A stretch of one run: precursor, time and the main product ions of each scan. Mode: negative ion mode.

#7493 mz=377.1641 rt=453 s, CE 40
+++ [> 30 %]: m/z 104.953 214.797 340.085 377.161
++ [5–30 %]: m/z 95.050 110.976 240.934 300.981 309.174 309.211

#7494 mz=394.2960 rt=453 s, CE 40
+++ [> 30 %]: m/z 300.969 394.297
++ [5–30 %]: m/z 102.949 146.939 189.932 190.930 301.014 333.284

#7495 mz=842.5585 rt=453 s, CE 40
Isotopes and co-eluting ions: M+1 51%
+++ [> 30 %]: m/z 301.000 710.315
++ [5–30 %]: m/z 343.263 582.472

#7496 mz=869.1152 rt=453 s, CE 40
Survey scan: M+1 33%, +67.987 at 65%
+++ [> 30 %]: m/z 144.116 144.832 230.999 263.004 300.964 301.015 422.718 538.128 577.321 857.844

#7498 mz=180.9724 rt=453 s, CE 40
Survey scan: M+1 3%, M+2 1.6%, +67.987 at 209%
+++ [> 30 %]: m/z 112.985
+ [≤ 5 %]: m/z 59.013 71.013 89.023 101.023 166.027

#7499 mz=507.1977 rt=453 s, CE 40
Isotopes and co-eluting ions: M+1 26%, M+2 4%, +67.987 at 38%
+++ [> 30 %]: m/z 439.210 507.198
++ [5–30 %]: m/z 71.013 115.003 301.218
+ [≤ 5 %]: m/z 99.009 136.985 299.207 421.206 439.145

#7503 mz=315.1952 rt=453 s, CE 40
+++ [> 30 %]: m/z 110.975 213.914 297.245
++ [5–30 %]: m/z 95.050 178.950 178.965 266.992 274.998 278.113 294.984

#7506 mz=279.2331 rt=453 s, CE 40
+++ [> 30 %]: m/z 279.237
++ [5–30 %]: m/z 92.995 148.958 190.994 192.989 211.001 218.990 231.008 238.993 259.003

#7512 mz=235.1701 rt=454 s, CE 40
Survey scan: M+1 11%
+++ [> 30 %]: m/z 235.170
++ [5–30 %]: m/z 214.994
+ [≤ 5 %]: m/z 116.996 128.996 138.929 166.926 166.995 191.181 194.988 217.160

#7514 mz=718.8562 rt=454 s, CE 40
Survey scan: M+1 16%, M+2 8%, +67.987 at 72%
+++ [> 30 %]: m/z 215.182 300.990
++ [5–30 %]: m/z 161.813 203.003

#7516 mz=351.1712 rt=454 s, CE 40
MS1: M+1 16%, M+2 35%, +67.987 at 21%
+++ [> 30 %]: m/z 216.073 351.172
++ [5–30 %]: m/z 247.003 283.139 283.194 290.989 293.217 300.996 302.989 330.993

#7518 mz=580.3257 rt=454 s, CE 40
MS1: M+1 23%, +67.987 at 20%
+++ [> 30 %]: m/z 295.232 520.302
++ [5–30 %]: m/z 102.956 277.220 300.962 301.007 339.401

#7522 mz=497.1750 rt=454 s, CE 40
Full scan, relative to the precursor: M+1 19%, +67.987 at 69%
+++ [> 30 %]: m/z 112.984 272.231 293.213 361.199 497.177
++ [5–30 %]: m/z 78.959 180.975 271.232 275.206 439.218

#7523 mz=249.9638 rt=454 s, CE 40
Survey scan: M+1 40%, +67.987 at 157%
+++ [> 30 %]: m/z 112.984 113.988
++ [5–30 %]: m/z 181.978
+ [≤ 5 %]: m/z 220.203

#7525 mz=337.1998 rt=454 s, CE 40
+++ [> 30 %]: m/z 269.212 301.003
++ [5–30 %]: m/z 96.960 132.980 228.992 276.992 291.196 297.000 300.962 316.992

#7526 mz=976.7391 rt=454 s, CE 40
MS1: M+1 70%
+++ [> 30 %]: m/z 214.965 214.991 255.236 279.233 300.981 976.740
++ [5–30 %]: m/z 212.961 325.269 510.663 844.121

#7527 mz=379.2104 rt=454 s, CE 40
+++ [> 30 %]: m/z 146.960 174.955
++ [5–30 %]: m/z 118.965 242.943
+ [≤ 5 %]: m/z 174.932 293.181 311.223

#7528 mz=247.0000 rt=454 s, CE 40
+++ [> 30 %]: m/z 110.975 178.948 178.993 206.988 214.059 226.993 247.001
++ [5–30 %]: m/z 150.955 199.001 214.034

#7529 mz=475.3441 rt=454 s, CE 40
+++ [> 30 %]: m/z 161.024 214.043 475.349
++ [5–30 %]: m/z 214.004 214.083 301.000 413.344 417.233 439.216 455.002

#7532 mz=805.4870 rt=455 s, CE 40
+++ [> 30 %]: m/z 78.959 218.170 218.197 281.253 282.255 300.989
++ [5–30 %]: m/z 227.204 264.104 279.235 721.586

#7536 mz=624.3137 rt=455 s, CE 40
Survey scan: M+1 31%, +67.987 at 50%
+++ [> 30 %]: m/z 112.985 300.966 301.008
++ [5–30 %]: m/z 79.105 159.157 594.349

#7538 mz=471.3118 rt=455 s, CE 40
+++ [> 30 %]: m/z 109.066 471.309
++ [5–30 %]: m/z 123.082 181.161 234.854 300.999 403.213 409.317 427.325 430.994

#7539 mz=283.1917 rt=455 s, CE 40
+++ [> 30 %]: m/z 239.202 283.192
++ [5–30 %]: m/z 194.989 214.994 216.992 242.988 243.012 254.990 262.998 268.041

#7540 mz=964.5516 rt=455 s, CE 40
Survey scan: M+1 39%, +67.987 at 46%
+++ [> 30 %]: m/z 76.068 201.156 221.741 275.749 300.962 301.020 606.706 651.421 710.514

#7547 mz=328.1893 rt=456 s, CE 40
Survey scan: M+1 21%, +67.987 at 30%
+++ [> 30 %]: m/z 260.202 328.190
++ [5–30 %]: m/z 213.818 300.991
+ [≤ 5 %]: m/z 74.024 81.110 190.125 232.174

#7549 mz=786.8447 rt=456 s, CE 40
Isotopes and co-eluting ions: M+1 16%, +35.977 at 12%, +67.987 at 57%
+++ [> 30 %]: m/z 214.053
++ [5–30 %]: m/z 74.935 274.813 300.975 301.017 340.383

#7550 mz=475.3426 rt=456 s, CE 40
+++ [> 30 %]: m/z 161.024 300.987
++ [5–30 %]: m/z 317.292 357.322 396.461 413.347 414.993 417.235 435.001 439.218

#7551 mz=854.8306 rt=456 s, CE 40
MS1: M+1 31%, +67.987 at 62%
+++ [> 30 %]: m/z 300.996
++ [5–30 %]: m/z 89.924 150.025 221.752 224.095 710.206 850.365

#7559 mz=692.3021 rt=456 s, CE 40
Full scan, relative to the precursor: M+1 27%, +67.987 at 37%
+++ [> 30 %]: m/z 213.758
++ [5–30 %]: m/z 62.443 68.455 109.551 135.248 300.982 507.617
+ [≤ 5 %]: m/z 83.831 84.436

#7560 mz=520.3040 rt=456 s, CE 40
+++ [> 30 %]: m/z 112.985 248.960 295.228 520.305
++ [5–30 %]: m/z 78.958 180.973 195.140 224.070 301.000 316.946

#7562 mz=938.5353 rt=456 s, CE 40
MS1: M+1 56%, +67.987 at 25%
+++ [> 30 %]: m/z 300.973 301.032 711.045
++ [5–30 %]: m/z 205.869 301.146

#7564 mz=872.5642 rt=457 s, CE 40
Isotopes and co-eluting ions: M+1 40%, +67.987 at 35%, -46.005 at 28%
+++ [> 30 %]: m/z 300.967 301.011 709.916
++ [5–30 %]: m/z 112.986 410.913 443.542 535.865 687.767 755.072 789.607

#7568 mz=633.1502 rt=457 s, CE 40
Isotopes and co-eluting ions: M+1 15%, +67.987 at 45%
+++ [> 30 %]: m/z 62.475 300.994
++ [5–30 %]: m/z 53.750 62.472 70.808 117.669 186.565 191.661 209.361 226.185

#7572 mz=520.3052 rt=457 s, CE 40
+++ [> 30 %]: m/z 112.985 248.961 295.228 520.304
++ [5–30 %]: m/z 78.959 180.975 195.140 300.991 316.952 421.146

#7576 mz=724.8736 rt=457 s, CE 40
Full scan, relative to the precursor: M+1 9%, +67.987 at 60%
+++ [> 30 %]: m/z 217.150
++ [5–30 %]: m/z 132.835 300.980 480.487

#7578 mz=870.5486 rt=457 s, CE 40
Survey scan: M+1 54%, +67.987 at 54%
+++ [> 30 %]: m/z 300.989
++ [5–30 %]: m/z 112.986 159.183 159.953 190.955 227.826 478.476 638.978 709.680

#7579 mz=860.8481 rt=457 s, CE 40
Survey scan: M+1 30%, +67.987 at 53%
+++ [> 30 %]: m/z 300.978 709.594
++ [5–30 %]: m/z 66.949 709.725

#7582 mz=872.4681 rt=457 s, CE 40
+++ [> 30 %]: m/z 301.000
++ [5–30 %]: m/z 148.898 334.370 425.008 508.840 710.037 710.160

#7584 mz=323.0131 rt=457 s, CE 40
+++ [> 30 %]: m/z 178.993 186.939 215.778 216.991 219.008 254.927 254.990 283.005 302.993

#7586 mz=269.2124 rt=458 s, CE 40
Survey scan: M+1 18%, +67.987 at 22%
+++ [> 30 %]: m/z 269.212
+ [≤ 5 %]: m/z 132.980 216.891 225.222 228.988 248.998 251.205

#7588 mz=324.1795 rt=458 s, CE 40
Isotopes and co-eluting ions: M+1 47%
+++ [> 30 %]: m/z 74.024 256.192
++ [5–30 %]: m/z 52.949 54.028 67.035 300.996

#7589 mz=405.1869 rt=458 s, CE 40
+++ [> 30 %]: m/z 112.985 269.216 300.977 301.015 337.201 337.242 344.998 364.992 385.002
++ [5–30 %]: m/z 281.004

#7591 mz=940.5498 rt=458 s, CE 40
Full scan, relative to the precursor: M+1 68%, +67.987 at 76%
+++ [> 30 %]: m/z 300.996
++ [5–30 %]: m/z 116.062 159.134 709.481 709.598 736.251

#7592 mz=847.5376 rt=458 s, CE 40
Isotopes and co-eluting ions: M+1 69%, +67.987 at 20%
+++ [> 30 %]: m/z 215.215 215.241 300.992
++ [5–30 %]: m/z 64.994 78.958 125.007 130.965 204.832 269.252 387.671

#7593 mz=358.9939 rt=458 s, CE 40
+++ [> 30 %]: m/z 112.986 154.973 222.964 254.990 290.989 291.200 300.981 313.181 318.986 338.992

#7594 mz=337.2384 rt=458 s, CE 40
+++ [> 30 %]: m/z 269.213 291.195
++ [5–30 %]: m/z 214.947 305.214 316.991 337.242
+ [≤ 5 %]: m/z 132.979 193.085 268.987 300.981

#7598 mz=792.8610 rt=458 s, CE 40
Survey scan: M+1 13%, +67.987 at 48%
+++ [> 30 %]: m/z 300.977 710.567
++ [5–30 %]: m/z 111.974 218.124 315.051 438.469 712.928

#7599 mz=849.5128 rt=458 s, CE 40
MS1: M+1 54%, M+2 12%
+++ [> 30 %]: m/z 214.066
++ [5–30 %]: m/z 65.007 78.958 271.233 300.974 555.658 820.085

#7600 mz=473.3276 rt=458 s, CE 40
+++ [> 30 %]: m/z 112.985 214.950 473.332
++ [5–30 %]: m/z 123.082 269.216 301.005 337.202 379.268 396.248 452.999

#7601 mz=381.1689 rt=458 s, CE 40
+++ [> 30 %]: m/z 313.186 313.243 381.174
++ [5–30 %]: m/z 157.088 174.958 176.961 295.196 300.965 301.009 340.987

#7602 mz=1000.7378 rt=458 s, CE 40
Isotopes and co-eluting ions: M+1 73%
+++ [> 30 %]: m/z 213.847 213.873 279.233 301.008 1000.745
++ [5–30 %]: m/z 78.958 174.141 300.966

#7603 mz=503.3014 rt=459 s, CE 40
+++ [> 30 %]: m/z 215.208
++ [5–30 %]: m/z 174.958 276.948 300.966 301.003 372.917 399.261

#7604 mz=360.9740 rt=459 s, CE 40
+++ [> 30 %]: m/z 293.212
++ [5–30 %]: m/z 89.023 157.011 195.141 235.173 275.202 278.113 293.179 300.982 315.195

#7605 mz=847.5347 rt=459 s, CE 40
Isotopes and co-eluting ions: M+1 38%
+++ [> 30 %]: m/z 159.120 213.260 269.254 300.984

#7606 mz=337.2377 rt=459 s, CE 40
+++ [> 30 %]: m/z 269.213 291.194
++ [5–30 %]: m/z 132.980 193.087 305.215 316.989 337.242
+ [≤ 5 %]: m/z 221.742 319.232 335.226

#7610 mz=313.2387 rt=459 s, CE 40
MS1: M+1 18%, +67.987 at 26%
+++ [> 30 %]: m/z 91.021 141.092 141.129 155.145 157.087 171.104 273.000 277.223 295.233 300.985

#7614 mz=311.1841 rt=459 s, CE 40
+++ [> 30 %]: m/z 146.960 174.955
++ [5–30 %]: m/z 118.965 242.943 243.197
+ [≤ 5 %]: m/z 160.976 197.191 290.983

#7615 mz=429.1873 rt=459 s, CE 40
+++ [> 30 %]: m/z 89.024 112.985 157.011 293.217 361.199
++ [5–30 %]: m/z 275.205 292.943 338.028 388.988 408.996

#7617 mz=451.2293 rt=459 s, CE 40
+++ [> 30 %]: m/z 78.958 110.975 112.984 152.996 178.964 214.212 214.253 315.253 383.239
++ [5–30 %]: m/z 430.992

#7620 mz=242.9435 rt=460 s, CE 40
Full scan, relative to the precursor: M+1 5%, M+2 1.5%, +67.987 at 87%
+++ [> 30 %]: m/z 146.960 174.955
++ [5–30 %]: m/z 118.965 197.190
+ [≤ 5 %]: m/z 71.049 155.143 160.976 169.159 214.966

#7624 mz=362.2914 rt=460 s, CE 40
+++ [> 30 %]: m/z 130.984 158.978 215.980 294.215 300.995
++ [5–30 %]: m/z 77.950 226.969 276.209 294.182 316.201

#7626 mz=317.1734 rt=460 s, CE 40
+++ [> 30 %]: m/z 112.985
++ [5–30 %]: m/z 180.972
+ [≤ 5 %]: m/z 248.961 317.174

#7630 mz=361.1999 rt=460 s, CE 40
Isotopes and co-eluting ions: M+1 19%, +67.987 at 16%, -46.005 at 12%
+++ [> 30 %]: m/z 293.212 315.195 361.200
++ [5–30 %]: m/z 89.023 157.011 275.201 278.117 293.180 300.983 340.994

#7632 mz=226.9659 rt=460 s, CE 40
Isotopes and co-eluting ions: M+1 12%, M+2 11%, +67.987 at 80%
+++ [> 30 %]: m/z 130.982 158.978
++ [5–30 %]: m/z 86.993 102.988 114.987 142.993 163.000 178.994 206.990 214.753

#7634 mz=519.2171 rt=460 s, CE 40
+++ [> 30 %]: m/z 110.976 112.986 178.949 178.965 301.006 315.260 383.246
++ [5–30 %]: m/z 52.039 478.996 498.992

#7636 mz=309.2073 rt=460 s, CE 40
+++ [> 30 %]: m/z 96.959 104.953 300.982 309.211
++ [5–30 %]: m/z 110.976 204.991 240.935 240.992 268.988 288.995

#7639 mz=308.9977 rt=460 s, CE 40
+++ [> 30 %]: m/z 96.959 104.953 308.995
++ [5–30 %]: m/z 110.976 112.986 204.992 216.014 240.992 288.994 300.993

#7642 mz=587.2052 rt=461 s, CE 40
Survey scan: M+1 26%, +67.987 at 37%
+++ [> 30 %]: m/z 110.976 112.984 214.946
++ [5–30 %]: m/z 60.893 175.105 178.950 300.973 301.012 315.256 383.247

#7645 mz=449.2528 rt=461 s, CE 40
+++ [> 30 %]: m/z 78.959 152.995 174.957 300.979 317.177
++ [5–30 %]: m/z 112.985 146.960 176.961 267.124 299.167

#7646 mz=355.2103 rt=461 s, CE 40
+++ [> 30 %]: m/z 59.013 218.985 287.223 301.008 335.000
++ [5–30 %]: m/z 227.205 274.998 300.965 314.990 355.213

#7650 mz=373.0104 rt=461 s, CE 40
+++ [> 30 %]: m/z 146.960 174.955 215.041 304.912 357.020
++ [5–30 %]: m/z 91.022 225.010 301.222 305.178 312.994

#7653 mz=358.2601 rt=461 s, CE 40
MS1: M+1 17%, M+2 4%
+++ [> 30 %]: m/z 62.532 300.985
++ [5–30 %]: m/z 56.927 69.357 78.405 81.469 100.733 159.283 180.610 229.423

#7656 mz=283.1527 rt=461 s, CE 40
+++ [> 30 %]: m/z 169.159 215.164 239.201 262.998
++ [5–30 %]: m/z 98.000 194.988 214.994 216.992 222.982 242.988

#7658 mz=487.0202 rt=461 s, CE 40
+++ [> 30 %]: m/z 300.974 301.016 353.796 443.323
++ [5–30 %]: m/z 158.060

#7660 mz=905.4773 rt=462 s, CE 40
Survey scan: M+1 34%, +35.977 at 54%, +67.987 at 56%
+++ [> 30 %]: m/z 215.771
++ [5–30 %]: m/z 109.097 153.048 300.969 301.001

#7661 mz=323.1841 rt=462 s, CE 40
+++ [> 30 %]: m/z 215.765 216.992 255.197 302.992
++ [5–30 %]: m/z 178.994 186.940 199.001 254.930 254.988 300.983

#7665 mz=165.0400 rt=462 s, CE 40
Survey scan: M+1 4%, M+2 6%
+++ [> 30 %]: m/z 149.008 165.040
++ [5–30 %]: m/z 74.989 136.931
+ [≤ 5 %]: m/z 91.021 93.000

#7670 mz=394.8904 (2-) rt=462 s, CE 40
+++ [> 30 %]: m/z 102.948 146.938 190.928
++ [5–30 %]: m/z 62.391 116.072 216.221 216.248 258.920 300.972 301.008

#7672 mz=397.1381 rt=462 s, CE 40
+++ [> 30 %]: m/z 167.087 397.139
++ [5–30 %]: m/z 90.933 146.924 192.930 214.764 288.993 290.990 300.989 356.980

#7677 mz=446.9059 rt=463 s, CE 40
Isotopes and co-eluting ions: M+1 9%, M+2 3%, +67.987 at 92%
+++ [> 30 %]: m/z 146.960 174.955 242.943
++ [5–30 %]: m/z 310.931
+ [≤ 5 %]: m/z 118.967 174.931 242.918 301.010

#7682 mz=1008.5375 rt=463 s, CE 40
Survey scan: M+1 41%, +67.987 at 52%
+++ [> 30 %]: m/z 215.035 215.062 300.984
++ [5–30 %]: m/z 101.095 228.023 264.114 343.074 343.154 441.076

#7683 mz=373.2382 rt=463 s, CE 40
+++ [> 30 %]: m/z 146.960 174.955 304.914 373.240
++ [5–30 %]: m/z 91.022 215.020 215.062 301.222 305.173 357.013

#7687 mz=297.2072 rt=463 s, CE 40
+++ [> 30 %]: m/z 235.207 297.211
++ [5–30 %]: m/z 132.982 160.977 183.012 214.834 214.860 256.987 276.988 279.197

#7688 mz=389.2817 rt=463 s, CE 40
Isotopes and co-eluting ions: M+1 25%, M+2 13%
+++ [> 30 %]: m/z 215.843 389.281
++ [5–30 %]: m/z 247.206 290.212
+ [≤ 5 %]: m/z 174.958 215.818 300.976 301.008 328.994 368.996

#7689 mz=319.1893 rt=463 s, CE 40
+++ [> 30 %]: m/z 112.985 319.189
++ [5–30 %]: m/z 114.990 216.246 250.996 251.205 278.992 298.999 301.002
+ [≤ 5 %]: m/z 271.173

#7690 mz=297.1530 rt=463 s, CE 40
+++ [> 30 %]: m/z 235.206 279.197 297.157
++ [5–30 %]: m/z 92.927 132.982 160.978 183.012 228.992 256.989 276.995

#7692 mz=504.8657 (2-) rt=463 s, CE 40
+++ [> 30 %]: m/z 164.927 174.957 232.918 279.234 300.905 300.991
++ [5–30 %]: m/z 146.961 242.946 485.012 712.042

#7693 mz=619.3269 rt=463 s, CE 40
+++ [> 30 %]: m/z 78.959 301.006
++ [5–30 %]: m/z 125.098 159.101 306.149

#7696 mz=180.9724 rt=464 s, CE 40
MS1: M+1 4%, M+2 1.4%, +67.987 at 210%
+++ [> 30 %]: m/z 112.985
++ [5–30 %]: m/z 149.009
+ [≤ 5 %]: m/z 59.013 71.013 89.023 101.023

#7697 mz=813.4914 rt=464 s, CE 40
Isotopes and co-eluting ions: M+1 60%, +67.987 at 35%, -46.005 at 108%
+++ [> 30 %]: m/z 300.989
++ [5–30 %]: m/z 77.031 279.235 331.927 383.231 710.306 711.346 768.621

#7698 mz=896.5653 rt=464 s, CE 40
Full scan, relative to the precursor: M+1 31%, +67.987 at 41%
+++ [> 30 %]: m/z 300.981
++ [5–30 %]: m/z 64.899 111.907 124.006 255.287 306.734

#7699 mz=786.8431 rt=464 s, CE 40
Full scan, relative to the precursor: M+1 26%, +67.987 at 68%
+++ [> 30 %]: m/z 213.819 213.845
++ [5–30 %]: m/z 222.957 242.204 300.971 620.365

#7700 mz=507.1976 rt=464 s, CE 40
+++ [> 30 %]: m/z 300.987 439.218 507.201
++ [5–30 %]: m/z 99.008 112.986 166.925 174.957 325.137 421.207 435.982

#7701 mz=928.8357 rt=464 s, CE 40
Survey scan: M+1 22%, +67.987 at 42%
+++ [> 30 %]: m/z 300.963 301.005 710.343
++ [5–30 %]: m/z 67.923 111.153 120.855 163.947 436.966

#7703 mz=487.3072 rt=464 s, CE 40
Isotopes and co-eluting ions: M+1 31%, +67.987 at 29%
+++ [> 30 %]: m/z 216.972 300.992 443.323 487.304
++ [5–30 %]: m/z 165.058 168.082 195.027 329.287 467.018

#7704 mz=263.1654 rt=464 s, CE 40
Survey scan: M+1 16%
+++ [> 30 %]: m/z 219.175 263.165
++ [5–30 %]: m/z 128.995 156.992 166.994 194.990 202.994 223.002 242.991 243.012

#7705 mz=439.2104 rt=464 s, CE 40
+++ [> 30 %]: m/z 439.211
++ [5–30 %]: m/z 166.925 174.957 207.039 221.756 234.914 300.987 305.361 399.000 419.002

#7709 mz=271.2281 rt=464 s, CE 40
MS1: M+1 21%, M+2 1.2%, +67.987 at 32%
+++ [> 30 %]: m/z 271.228
+ [≤ 5 %]: m/z 202.995 204.991 225.225 230.989 250.995 253.217 269.215

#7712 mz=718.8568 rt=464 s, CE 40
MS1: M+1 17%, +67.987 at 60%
+++ [> 30 %]: m/z 219.818 301.006
++ [5–30 %]: m/z 60.994 88.896 158.056 174.957 300.973 499.261 595.522 622.768

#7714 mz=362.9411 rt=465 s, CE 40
+++ [> 30 %]: m/z 130.983 158.978 226.966
++ [5–30 %]: m/z 114.988 294.215 295.228 300.984 316.203 322.998
+ [≤ 5 %]: m/z 152.997

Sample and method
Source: Triticum aestivum
Acquired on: Thermo Q Exactive HF-X Orbitrap
Preparation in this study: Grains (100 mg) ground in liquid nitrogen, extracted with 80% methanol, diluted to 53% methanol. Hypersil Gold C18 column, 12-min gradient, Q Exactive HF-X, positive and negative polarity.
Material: grain
Method: negative polarity, C18
Strain: Zhoumai 22
Extract: 80% methanol
Sample: cultivar: ZM22
Title: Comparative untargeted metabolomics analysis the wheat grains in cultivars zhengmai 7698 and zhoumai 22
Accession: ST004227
